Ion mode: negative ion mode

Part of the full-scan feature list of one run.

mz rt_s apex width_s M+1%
195.906 505 2.0e0 5 -
180.865 506 4.1e0 7 -
206.915 506 3.0e0 5 -
164.842 506 3.0e0 5 -
134.988 506 1.1e1 3 -
114.937 506 1.1e1 6 -
125.872 507 3.3e1 23 -
141.870 507 9.1e0 13 -
644.627 508 2.0e0 4 -
511.252 508 1.6e1 5 -
134.895 509 1.5e1 4 -
197.809 509 1.2e1 2 -
174.877 509 1.0e1 4 -
159.872 509 9.1e0 5 -
122.889 509 7.1e0 3 -
126.878 509 4.1e0 4 -
272.781 509 4.1e0 4 -
195.811 510 1.2e1 3 -
134.980 510 7.9e0 5 -
160.838 510 2.0e1 4 -
128.881 511 5.1e0 3 -
118.929 512 6.1e0 4 -
187.979 512 5.7e0 4 -
110.940 512 3.0e0 4 -
103.926 513 1.1e1 5 -
315.187 513 3.0e0 6 -
159.866 513 1.1e1 5 -
262.864 513 9.1e0 5 -
117.929 514 2.5e1 10 -
118.992 514 1.1e1 8 -
209.828 514 4.1e0 3 -
227.795 514 4.1e0 3 -
106.994 514 4.1e0 4 -
101.937 515 1.0e1 7 -
188.843 515 5.1e0 4 -
168.985 515 4.1e0 5 -
114.932 516 1.1e1 3 -
153.870 516 8.1e0 7 -
178.861 516 4.1e0 3 -
168.839 516 8.1e0 4 -
